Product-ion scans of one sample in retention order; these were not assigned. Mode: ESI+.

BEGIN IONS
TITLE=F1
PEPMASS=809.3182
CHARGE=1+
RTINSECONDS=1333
71.0620 15
86.0260 8
114.0660 12
146.9771 4
184.0800 100
185.1001 10
187.0011 5
201.1590 5
469.2530 7
570.5400 4
END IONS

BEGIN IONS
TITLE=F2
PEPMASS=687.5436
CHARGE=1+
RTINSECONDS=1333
86.0691 4
95.1071 3
111.1390 3
184.0611 100
185.0790 20
292.2551 12
310.0500 4
310.3720 3
414.3761 8
470.3120 3
END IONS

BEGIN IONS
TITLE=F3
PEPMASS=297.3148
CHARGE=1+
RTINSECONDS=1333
54.9910 21
56.9031 29
69.0391 24
71.0301 19
73.0910 22
91.0030 34
93.0940 18
95.0181 17
225.0000 39
227.0910 100
END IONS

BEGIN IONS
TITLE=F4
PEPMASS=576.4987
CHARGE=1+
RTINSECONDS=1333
67.0350 20
81.0090 43
95.0420 61
109.1170 36
123.1590 57
183.9660 64
279.1910 100
410.8770 18
464.3150 21
559.4230 57
END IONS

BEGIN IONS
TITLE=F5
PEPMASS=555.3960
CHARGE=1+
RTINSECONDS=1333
61.9460 1
132.9400 1
313.9010 4
314.2671 100
314.7810 2
443.2580 1
444.2470 8
499.4110 4
500.4010 32
END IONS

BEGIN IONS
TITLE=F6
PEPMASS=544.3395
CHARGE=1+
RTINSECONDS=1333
74.0031 9
104.9781 3
183.9801 100
403.6771 3
431.3611 3
432.2700 9
485.2671 18
488.2650 11
509.3801 7
526.4351 12
END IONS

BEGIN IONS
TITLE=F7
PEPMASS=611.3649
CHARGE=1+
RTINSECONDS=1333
91.1190 9
202.1830 10
221.0760 9
285.1250 9
355.1200 44
356.0041 71
443.2230 15
470.3470 28
499.2780 100
555.3461 49
END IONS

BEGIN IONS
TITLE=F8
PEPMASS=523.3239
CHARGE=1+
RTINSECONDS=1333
86.0890 7
105.0510 16
184.0190 100
185.0161 28
365.2470 12
403.3931 8
463.3420 55
469.3750 8
487.4740 9
505.2841 23
END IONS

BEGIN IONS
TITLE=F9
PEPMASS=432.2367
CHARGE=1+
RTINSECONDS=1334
57.0360 11
71.0591 12
119.0741 100
135.0350 40
165.0240 15
166.0570 16
167.0621 64
168.0621 26
193.1820 12
207.1160 12
END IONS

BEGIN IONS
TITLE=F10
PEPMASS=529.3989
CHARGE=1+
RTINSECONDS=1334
104.0990 74
105.1311 22
184.0750 100
185.0330 25
362.2130 10
369.3160 27
417.3051 21
418.3250 73
474.3440 68
512.4061 29
END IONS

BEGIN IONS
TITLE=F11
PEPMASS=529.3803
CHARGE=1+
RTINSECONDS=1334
86.1230 6
104.0721 77
184.0690 100
258.0970 3
346.2281 2
361.1660 5
417.3000 59
469.3820 2
473.3890 42
511.4561 22
END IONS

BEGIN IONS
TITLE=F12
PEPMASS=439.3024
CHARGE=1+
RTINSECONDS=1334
56.9761 26
74.0120 44
80.9820 23
83.1140 19
95.1341 27
109.0610 17
121.0051 16
379.3390 100
383.0770 63
421.1411 26
END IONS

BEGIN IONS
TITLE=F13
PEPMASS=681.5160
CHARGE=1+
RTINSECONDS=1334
86.0930 3
119.1040 6
184.1290 100
185.0941 50
186.0251 37
187.0150 6
314.3130 4
569.3690 6
625.4680 4
663.5010 4
END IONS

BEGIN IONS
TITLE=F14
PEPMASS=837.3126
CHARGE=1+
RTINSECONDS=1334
86.1050 31
108.9851 30
140.0571 28
170.0750 25
184.0290 100
391.3391 23
433.1581 20
487.0380 21
701.7010 20
713.3340 23
END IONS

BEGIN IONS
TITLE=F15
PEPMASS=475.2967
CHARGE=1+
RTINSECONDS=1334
97.0561 3
123.1641 3
250.8960 3
307.1090 18
363.1780 53
363.7920 2
419.2690 100
419.9980 3
457.3300 6
475.3021 53
END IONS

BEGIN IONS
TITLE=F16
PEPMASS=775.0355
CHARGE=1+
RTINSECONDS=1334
184.1401 100
268.1891 47
425.9850 46
467.8391 55
509.9150 73
513.8110 42
541.9291 71
577.8921 48
604.8400 25
715.1370 46
END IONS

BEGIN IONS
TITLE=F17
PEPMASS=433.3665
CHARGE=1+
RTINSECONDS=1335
57.0101 34
68.9971 28
71.0800 44
83.0571 27
85.0770 33
97.1130 25
119.0780 65
120.0530 24
151.0190 27
167.0410 100
END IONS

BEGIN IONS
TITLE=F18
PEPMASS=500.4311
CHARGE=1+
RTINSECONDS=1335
74.0201 100
201.1141 28
202.9691 10
229.1870 7
339.3460 23
388.2800 10
443.1701 15
444.3100 57
465.1270 12
465.5020 19
END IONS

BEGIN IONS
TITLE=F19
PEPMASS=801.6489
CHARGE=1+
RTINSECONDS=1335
71.0440 2
81.0461 2
86.0521 14
124.9530 2
146.9541 27
184.0560 100
185.0670 11
597.5640 14
619.5090 84
743.5630 29
END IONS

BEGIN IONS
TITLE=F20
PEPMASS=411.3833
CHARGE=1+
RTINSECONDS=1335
56.9711 42
69.0410 9
71.0510 37
80.9660 17
83.0670 16
95.0900 33
109.0721 18
111.0680 9
123.0871 11
411.3781 100
END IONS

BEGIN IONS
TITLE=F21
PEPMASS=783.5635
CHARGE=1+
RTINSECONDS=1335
86.0991 5
86.9901 1
124.9570 2
184.0470 100
185.1230 34
186.1051 20
187.2160 3
600.3290 2
724.6110 2
765.6440 1
END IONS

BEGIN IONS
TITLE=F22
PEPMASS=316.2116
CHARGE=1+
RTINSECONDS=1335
57.0071 61
81.0510 34
102.1360 73
121.0340 28
123.0361 29
139.0480 40
139.9950 38
176.0880 37
204.1620 37
216.1480 100
END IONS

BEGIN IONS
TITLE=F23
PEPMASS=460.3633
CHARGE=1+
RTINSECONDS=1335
70.9680 38
85.0971 35
149.0900 45
150.9840 49
159.0230 72
160.0000 34
167.0800 43
194.9621 100
239.0990 29
384.2891 87
END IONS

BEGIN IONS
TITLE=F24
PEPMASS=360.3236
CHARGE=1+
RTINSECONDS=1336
56.9961 19
81.0351 12
83.1070 10
95.0360 14
109.0531 12
129.0161 12
228.9900 43
279.0910 11
305.1950 100
343.3140 13
END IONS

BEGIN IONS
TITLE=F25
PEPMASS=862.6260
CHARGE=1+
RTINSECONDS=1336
184.1590 18
236.1850 6
256.1990 15
264.0360 20
282.1960 21
490.5670 9
502.5810 37
520.5540 100
682.6010 13
844.7290 9
END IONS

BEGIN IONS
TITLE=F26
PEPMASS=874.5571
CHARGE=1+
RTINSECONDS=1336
86.0851 12
104.0530 62
184.0580 37
299.2640 5
405.2410 14
464.3850 100
482.3460 12
576.3400 21
842.6100 7
856.6281 3
END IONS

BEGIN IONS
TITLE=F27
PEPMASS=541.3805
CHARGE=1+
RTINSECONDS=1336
85.0510 3
123.1050 1
340.2900 3
341.3360 4
373.2050 8
429.2810 100
482.4020 1
485.3720 74
END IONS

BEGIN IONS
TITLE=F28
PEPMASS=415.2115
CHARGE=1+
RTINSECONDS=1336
119.1121 100
120.1021 53
151.0510 22
152.0770 15
177.1020 7
190.9711 4
192.0570 5
206.0480 4
216.1610 4
345.8120 7
END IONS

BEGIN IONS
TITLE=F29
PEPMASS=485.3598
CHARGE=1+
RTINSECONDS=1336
100.1090 8
142.1001 100
143.1171 45
174.1431 69
175.1760 28
312.3720 48
345.2550 5
373.2300 9
385.3380 18
429.2680 48
END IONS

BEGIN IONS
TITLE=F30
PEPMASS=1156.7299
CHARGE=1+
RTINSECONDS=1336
253.3160 6
264.2940 86
265.2980 100
266.2431 20
283.2180 9
289.2700 6
503.5080 12
504.4201 9
521.5080 22
523.6550 9
END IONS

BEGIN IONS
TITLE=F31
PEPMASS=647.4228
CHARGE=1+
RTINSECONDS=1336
139.0360 3
183.9720 18
479.3780 16
535.3350 86
536.1240 2
591.4041 100
592.0840 4
611.5840 2
612.0150 2
629.4001 3
END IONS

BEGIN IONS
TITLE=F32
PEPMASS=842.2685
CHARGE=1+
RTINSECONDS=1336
86.0520 8
162.9300 8
184.1220 100
262.2970 7
464.3420 28
584.8040 9
614.0861 70
659.6841 10
670.0120 8
783.4111 12
END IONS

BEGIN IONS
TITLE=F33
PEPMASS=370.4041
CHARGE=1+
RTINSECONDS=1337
56.9761 35
149.0700 67
150.0750 49
167.0860 72
168.0020 50
298.8860 25
299.2680 24
299.9760 100
308.2770 26
356.7040 63
END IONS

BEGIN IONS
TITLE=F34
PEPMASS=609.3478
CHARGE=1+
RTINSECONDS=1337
184.1490 20
238.9821 5
295.0080 5
314.1360 11
497.3201 6
553.5770 6
574.6451 4
591.5330 7
592.3881 100
592.9901 8
END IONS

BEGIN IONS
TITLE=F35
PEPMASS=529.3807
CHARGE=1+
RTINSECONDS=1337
105.0600 23
184.1290 100
185.1021 23
362.1591 9
369.3191 25
417.2981 30
418.2950 91
473.3340 11
474.2541 68
512.4600 23
END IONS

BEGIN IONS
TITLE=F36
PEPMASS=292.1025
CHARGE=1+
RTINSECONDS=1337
56.9150 71
95.0570 44
107.0660 42
120.0300 44
121.0070 100
149.0600 60
164.1790 44
166.9370 46
232.0910 46
274.1550 75
END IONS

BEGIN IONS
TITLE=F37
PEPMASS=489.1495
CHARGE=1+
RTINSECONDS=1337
56.9170 5
94.9761 5
104.9820 8
123.0980 7
159.0100 85
159.9630 26
377.2291 13
411.2890 13
412.3911 100
433.2570 10
END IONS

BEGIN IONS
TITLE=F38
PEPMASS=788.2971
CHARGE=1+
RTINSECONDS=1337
81.0820 4
85.1040 4
95.0850 5
100.0261 3
109.0990 6
128.0520 3
184.0771 14
266.2490 4
267.2650 100
310.3151 33
END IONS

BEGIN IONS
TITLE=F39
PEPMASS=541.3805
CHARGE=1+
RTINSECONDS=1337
104.1070 7
242.9790 13
270.9530 11
342.3460 7
373.0150 7
429.2470 35
430.2711 100
483.2431 12
485.2910 10
486.3640 91
END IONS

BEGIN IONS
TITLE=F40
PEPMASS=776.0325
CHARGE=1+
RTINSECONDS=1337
384.8030 52
426.7981 54
468.8750 51
510.9190 100
514.8491 45
519.9590 38
542.8860 55
578.9050 55
606.0900 38
716.0081 61
END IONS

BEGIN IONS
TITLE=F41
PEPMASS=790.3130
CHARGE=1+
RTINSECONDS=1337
71.0861 12
97.1100 19
183.9960 100
269.2670 15
294.2941 22
311.2790 16
489.7720 23
490.1070 52
534.0700 25
772.2580 30
END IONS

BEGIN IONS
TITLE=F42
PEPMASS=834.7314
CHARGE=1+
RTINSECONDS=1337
184.1230 8
224.2680 8
236.2350 100
252.2780 6
254.2401 12
264.2730 80
282.2510 9
474.5580 19
492.5260 71
816.6390 10
END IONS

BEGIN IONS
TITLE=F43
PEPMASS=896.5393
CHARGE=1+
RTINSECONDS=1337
86.0971 15
299.2801 7
415.2600 12
427.2881 52
433.2981 100
464.4340 12
486.3880 8
539.2940 26
713.5571 21
837.5570 93
END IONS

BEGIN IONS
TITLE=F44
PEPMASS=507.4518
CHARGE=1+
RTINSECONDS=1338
88.0400 14
123.0321 51
142.0550 100
242.9790 10
258.9990 9
270.9630 11
315.2670 10
411.1750 12
451.3330 12
489.4520 12
END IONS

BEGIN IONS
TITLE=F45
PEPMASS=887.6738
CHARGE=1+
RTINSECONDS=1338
146.8950 7
183.9960 3
440.8240 3
441.3000 100
469.3830 10
485.1121 3
619.4150 19
743.3120 5
743.6440 5
802.5810 10
END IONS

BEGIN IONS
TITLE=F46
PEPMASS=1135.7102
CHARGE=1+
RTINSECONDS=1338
236.1270 3
252.2330 8
264.2141 100
274.1220 9
282.3080 13
502.5861 12
504.5360 9
520.5941 17
682.6141 4
844.6650 6
END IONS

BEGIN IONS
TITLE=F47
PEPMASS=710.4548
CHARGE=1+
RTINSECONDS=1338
183.9910 20
412.8480 7
525.3300 7
527.5370 11
535.1450 7
591.4191 45
591.7770 10
637.3531 9
647.5161 100
651.3940 13
END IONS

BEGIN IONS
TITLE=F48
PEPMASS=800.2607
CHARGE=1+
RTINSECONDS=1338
86.0981 6
87.0650 1
104.0690 2
124.9900 1
184.0621 100
185.0381 23
186.0480 11
279.2050 2
617.4990 4
741.5911 2
END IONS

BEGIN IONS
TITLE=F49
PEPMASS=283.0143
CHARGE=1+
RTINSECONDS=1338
54.9801 10
57.0040 1
69.0511 1
88.0810 36
141.9940 100
END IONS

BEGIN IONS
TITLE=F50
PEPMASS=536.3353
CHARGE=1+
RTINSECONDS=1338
148.9800 17
166.9480 13
239.0750 7
281.0040 17
299.0920 100
344.8290 9
359.0450 9
414.9820 29
503.0920 8
518.4650 6
END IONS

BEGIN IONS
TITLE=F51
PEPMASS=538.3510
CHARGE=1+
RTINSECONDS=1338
148.9111 14
167.0400 23
223.1101 24
282.9950 21
298.9880 76
299.9680 37
301.0330 100
416.9730 62
505.2621 16
520.5000 16
END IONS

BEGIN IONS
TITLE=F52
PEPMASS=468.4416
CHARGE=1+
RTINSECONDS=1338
89.0420 12
104.1421 10
123.0170 8
132.9790 9
184.1701 13
311.2770 15
356.9520 12
368.3061 58
384.7810 11
468.4390 100
END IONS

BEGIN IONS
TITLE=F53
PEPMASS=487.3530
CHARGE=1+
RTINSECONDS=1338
165.0600 18
179.1120 9
324.8961 9
338.9030 13
346.3360 100
374.8651 9
375.2310 40
421.1161 12
431.2330 44
469.3391 32
END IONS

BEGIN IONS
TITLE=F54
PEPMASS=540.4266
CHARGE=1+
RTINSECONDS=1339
60.0360 2
84.9641 9
123.1371 4
340.3590 10
341.3500 20
373.1610 7
401.3280 2
429.3200 100
485.3651 96
485.9840 2
END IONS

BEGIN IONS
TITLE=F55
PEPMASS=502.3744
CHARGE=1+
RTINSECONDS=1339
88.1150 13
89.0911 8
109.0731 7
121.0730 7
133.0240 7
264.2701 100
308.3000 8
361.3021 7
446.0920 7
460.3600 13
END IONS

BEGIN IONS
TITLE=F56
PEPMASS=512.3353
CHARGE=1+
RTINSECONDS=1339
88.9710 32
104.0360 100
133.0590 32
176.8671 13
183.7770 17
184.0930 47
202.1310 13
400.0891 17
456.1931 71
494.3080 29
END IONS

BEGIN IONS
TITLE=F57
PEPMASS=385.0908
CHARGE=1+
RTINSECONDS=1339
73.0031 16
149.1021 22
167.0170 19
221.1450 40
225.0401 100
227.0420 17
239.0741 49
295.1160 14
299.0100 21
356.7270 39
END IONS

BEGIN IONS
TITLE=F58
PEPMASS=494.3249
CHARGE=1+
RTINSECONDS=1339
86.0490 9
104.0650 55
183.9970 100
236.2130 10
237.2940 19
265.3071 11
434.3000 10
438.2831 9
476.3460 32
477.2860 9
END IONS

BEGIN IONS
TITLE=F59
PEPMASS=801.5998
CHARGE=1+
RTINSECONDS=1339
86.0211 6
124.9881 2
146.9640 2
184.1221 100
185.0831 20
186.0610 12
222.0200 2
340.9670 1
617.4090 1
618.5601 6
END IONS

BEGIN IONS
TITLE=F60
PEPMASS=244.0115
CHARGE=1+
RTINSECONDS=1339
73.0330 9
83.1111 9
99.0531 9
110.9480 14
113.9940 7
115.0640 100
118.9551 8
134.0191 11
161.9240 22
218.2280 13
END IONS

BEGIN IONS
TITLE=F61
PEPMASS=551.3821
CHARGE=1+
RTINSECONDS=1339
104.1011 69
221.0850 54
222.0280 39
225.0181 46
239.0551 91
240.0500 63
296.1160 35
300.0381 38
370.0270 32
492.3320 100
END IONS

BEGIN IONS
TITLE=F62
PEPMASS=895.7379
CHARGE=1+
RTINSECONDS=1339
84.9670 12
142.0730 9
184.0720 45
340.3750 7
449.2820 100
449.6790 28
469.5011 13
638.5181 15
639.7410 8
835.7640 9
END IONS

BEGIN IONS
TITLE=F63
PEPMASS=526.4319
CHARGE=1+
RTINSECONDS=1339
100.0930 72
104.0100 100
105.0400 25
133.1090 35
184.1030 78
184.9890 26
327.2600 29
375.7811 28
491.4311 32
508.2620 25
END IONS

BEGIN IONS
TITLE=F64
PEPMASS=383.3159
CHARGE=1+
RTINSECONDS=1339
56.9831 21
66.9381 100
71.0711 16
85.0001 55
95.0950 30
97.1070 4
109.1160 5
113.0820 72
131.0580 15
383.3130 38
END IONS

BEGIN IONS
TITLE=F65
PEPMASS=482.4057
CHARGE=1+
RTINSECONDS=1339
88.0691 17
89.0440 15
133.0770 20
142.1051 100
143.0681 35
183.9820 63
283.1280 16
422.2801 10
447.4311 8
464.2921 11
END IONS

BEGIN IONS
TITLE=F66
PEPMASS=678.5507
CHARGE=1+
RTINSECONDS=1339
86.1111 3
125.0041 1
184.0421 100
185.0860 24
186.0750 22
187.0341 3
END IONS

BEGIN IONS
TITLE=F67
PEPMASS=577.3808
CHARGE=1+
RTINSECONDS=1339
91.0360 8
104.0971 4
119.1271 100
184.1210 4
264.2600 10
347.1930 9
403.1861 6
409.1971 5
465.3150 80
521.3751 66
END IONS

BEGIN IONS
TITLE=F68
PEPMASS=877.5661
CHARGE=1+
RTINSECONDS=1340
86.0581 21
104.1060 100
105.0611 27
184.0981 58
185.0890 22
464.2730 38
465.3300 69
466.3351 65
467.4261 48
578.4120 17
END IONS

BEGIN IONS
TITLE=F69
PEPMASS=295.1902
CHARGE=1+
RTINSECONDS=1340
56.9491 8
72.9871 22
91.0141 23
95.0890 3
169.0630 2
197.1151 3
221.0860 3
225.0320 100
226.9840 15
229.0000 2
END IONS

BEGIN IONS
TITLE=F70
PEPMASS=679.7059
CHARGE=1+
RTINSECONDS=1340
86.0701 4
184.1100 100
185.0190 34
185.9960 27
187.0390 9
340.3441 60
511.3311 7
567.3671 6
623.3160 3
661.6080 2
END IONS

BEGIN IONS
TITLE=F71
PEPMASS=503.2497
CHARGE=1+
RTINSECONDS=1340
255.0080 17
268.9100 9
270.8781 8
299.0750 14
337.0440 75
339.1430 16
353.0770 12
419.2040 100
421.2000 53
447.3000 8
END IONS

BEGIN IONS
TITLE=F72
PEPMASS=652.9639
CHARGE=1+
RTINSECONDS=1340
355.8200 34
426.0091 31
467.8701 36
482.8910 18
509.7940 35
510.1230 28
524.9520 27
551.8710 100
556.8771 16
584.0240 33
END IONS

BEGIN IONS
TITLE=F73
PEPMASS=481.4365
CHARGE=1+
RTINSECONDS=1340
88.0270 11
97.1200 2
142.0161 100
183.9380 2
365.2141 1
369.1310 1
421.2210 9
425.3160 5
445.3420 2
463.3330 2
END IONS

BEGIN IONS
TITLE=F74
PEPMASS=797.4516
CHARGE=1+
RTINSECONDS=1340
104.1040 17
146.9400 5
184.0100 52
184.9770 4
206.0791 7
290.0471 4
306.0090 100
614.5701 63
620.5090 11
738.5161 39
END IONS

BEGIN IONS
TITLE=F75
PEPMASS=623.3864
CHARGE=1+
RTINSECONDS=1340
67.0250 3
69.0300 3
81.0430 6
90.9150 5
93.1260 4
95.1320 7
119.0840 5
455.1151 12
511.2520 100
567.3851 87
END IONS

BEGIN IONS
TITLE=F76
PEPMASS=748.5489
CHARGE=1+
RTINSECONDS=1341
85.9920 3
104.1160 1
124.9431 1
182.2030 1
184.0650 100
185.0590 14
368.3040 5
END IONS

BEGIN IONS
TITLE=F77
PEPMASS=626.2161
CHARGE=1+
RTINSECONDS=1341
221.0750 46
223.0150 45
225.0331 41
239.1140 59
240.9921 32
284.9060 28
295.0840 27
298.9250 34
355.0370 100
371.1250 45
END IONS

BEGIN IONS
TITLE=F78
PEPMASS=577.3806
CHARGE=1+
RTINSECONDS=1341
119.1230 100
120.0870 32
123.1610 16
184.1160 27
285.1570 15
465.2550 22
466.2921 64
485.2450 14
522.2930 80
561.5430 16
END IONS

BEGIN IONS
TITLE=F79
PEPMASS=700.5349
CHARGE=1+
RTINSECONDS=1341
86.0861 17
146.9700 16
184.0260 19
239.1530 8
264.3150 20
515.4460 31
516.5170 36
517.5380 89
640.4980 21
641.4650 100
END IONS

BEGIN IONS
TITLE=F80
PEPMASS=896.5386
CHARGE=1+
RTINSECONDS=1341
184.0820 16
427.2050 21
428.1910 30
429.2590 22
433.2090 34
434.2770 45
435.2420 32
540.1830 21
715.5800 23
839.5770 100
END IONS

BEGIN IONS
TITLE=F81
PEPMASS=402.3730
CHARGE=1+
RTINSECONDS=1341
73.0431 10
99.0431 100
149.0260 18
166.9991 13
221.0641 37
225.0880 79
239.0701 49
295.1081 48
299.0320 23
313.0760 16
END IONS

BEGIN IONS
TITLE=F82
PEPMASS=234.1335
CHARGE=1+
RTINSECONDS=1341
44.9380 24
54.9360 12
57.0750 16
84.9950 13
89.0341 15
111.0330 65
155.0511 88
173.0820 92
178.1031 16
217.0310 100
END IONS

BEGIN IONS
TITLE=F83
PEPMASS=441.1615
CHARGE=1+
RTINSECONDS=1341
95.0281 9
99.0300 100
102.0561 11
159.0200 26
199.0280 10
315.1850 13
351.9410 14
352.2790 19
356.6690 9
381.4140 23
END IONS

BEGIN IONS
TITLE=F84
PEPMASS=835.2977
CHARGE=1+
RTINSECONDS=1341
184.0611 56
186.0830 13
236.2170 100
237.2030 60
264.2100 51
265.2170 34
475.4500 16
490.0860 42
492.4900 19
493.5861 50
END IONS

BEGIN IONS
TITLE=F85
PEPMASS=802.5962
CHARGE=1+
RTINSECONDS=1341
95.1250 2
125.0181 2
146.9850 23
183.9821 100
185.0690 5
463.2580 2
597.5240 15
619.4951 71
620.1171 2
743.5320 21
END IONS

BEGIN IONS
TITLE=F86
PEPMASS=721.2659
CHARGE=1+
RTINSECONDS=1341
86.0750 5
184.0311 52
185.1160 15
225.0621 4
243.0940 5
244.1940 100
661.2660 5
662.3670 11
703.2360 6
704.2961 17
END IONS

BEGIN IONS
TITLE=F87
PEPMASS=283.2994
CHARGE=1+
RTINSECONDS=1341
54.9281 11
56.9981 5
69.0280 4
71.0070 4
83.1101 5
85.1191 2
88.1251 42
109.0770 2
121.0390 2
142.0891 100
END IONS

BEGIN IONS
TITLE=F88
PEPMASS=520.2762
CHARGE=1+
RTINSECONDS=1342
86.0861 4
104.1050 62
184.0891 100
264.1830 9
282.2220 2
337.1800 6
419.1660 9
420.9791 2
502.4210 15
503.3170 16
END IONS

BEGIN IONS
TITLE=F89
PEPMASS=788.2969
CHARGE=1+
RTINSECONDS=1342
80.9770 11
86.0571 10
95.0260 11
184.0591 64
256.1990 11
267.0880 30
268.1931 100
311.3271 37
514.3110 8
606.4850 14
END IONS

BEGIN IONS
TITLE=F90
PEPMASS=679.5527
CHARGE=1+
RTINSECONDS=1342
86.0830 5
87.0380 2
184.0961 100
185.0630 41
186.0630 35
187.0280 8
187.9841 2
511.3200 5
567.3320 4
623.3651 2
END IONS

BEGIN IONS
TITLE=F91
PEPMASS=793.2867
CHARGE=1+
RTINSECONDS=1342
95.0741 8
100.0771 12
123.1371 5
146.8831 20
184.0630 100
184.9780 15
236.1891 16
237.1820 12
669.5250 60
793.2880 6
END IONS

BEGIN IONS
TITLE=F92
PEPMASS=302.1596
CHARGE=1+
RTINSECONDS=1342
54.9271 6
57.0710 3
69.0650 4
81.0290 3
94.9980 3
99.0550 100
123.1290 7
141.1180 3
202.1050 3
213.1610 13
END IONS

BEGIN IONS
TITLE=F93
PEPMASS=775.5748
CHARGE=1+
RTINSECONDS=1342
86.1041 7
104.0860 3
146.9790 3
184.0421 100
185.0930 10
493.2800 9
521.2471 20
594.5361 7
718.4230 4
731.5660 2
END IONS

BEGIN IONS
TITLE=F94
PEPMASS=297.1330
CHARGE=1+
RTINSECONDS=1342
54.9201 23
56.9370 25
68.9731 18
73.0291 19
81.1011 14
82.9880 15
91.0220 30
225.0700 30
226.0920 14
227.0970 100
END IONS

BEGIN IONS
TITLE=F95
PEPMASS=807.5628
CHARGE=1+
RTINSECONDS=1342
86.1220 6
125.0340 3
132.9861 1
184.0051 100
185.0190 28
186.1240 13
187.1101 3
624.5740 2
638.5550 1
748.4740 2
END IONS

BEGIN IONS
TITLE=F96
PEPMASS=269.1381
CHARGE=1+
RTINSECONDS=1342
54.9100 34
57.0170 40
70.9860 26
81.0870 9
85.0850 9
99.0510 100
100.0210 40
102.0901 7
158.0780 18
228.1190 9
END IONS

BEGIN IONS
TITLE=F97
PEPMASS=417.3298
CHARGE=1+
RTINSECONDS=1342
119.0100 12
120.0790 8
148.9910 4
151.0630 3
152.0610 2
153.1451 4
165.0741 14
305.1520 13
361.2881 28
417.3311 100
END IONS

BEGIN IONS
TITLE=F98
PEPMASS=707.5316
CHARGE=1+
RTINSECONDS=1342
86.0570 5
124.9940 1
184.0730 100
185.0990 36
186.0540 34
187.0031 4
539.2751 3
595.4180 2
605.2510 1
651.4440 1
END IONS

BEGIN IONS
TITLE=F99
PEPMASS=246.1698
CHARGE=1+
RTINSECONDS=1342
55.0130 14
69.0070 59
73.1080 16
83.0650 12
96.9711 15
109.0871 13
115.0711 100
123.1411 17
161.8620 26
218.1680 17
END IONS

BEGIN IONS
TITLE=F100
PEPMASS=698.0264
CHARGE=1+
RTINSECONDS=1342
86.0540 11
146.9070 7
221.1370 10
225.0051 10
239.0811 15
295.0301 10
514.4280 25
515.4840 100
638.5471 15
639.5281 75
END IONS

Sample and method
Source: Homo sapiens
Acquired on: Orbitrap Eclipse
Preparation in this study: NIST SRM 1950 plasma lipid extract, capillary nanoLC, nanoelectrospray, Orbitrap Eclipse; data-dependent MS/MS acquired in Orbitrap or linear ion trap.
Material: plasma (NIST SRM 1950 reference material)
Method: MS/MS in quadrupole linear ion trap
Title: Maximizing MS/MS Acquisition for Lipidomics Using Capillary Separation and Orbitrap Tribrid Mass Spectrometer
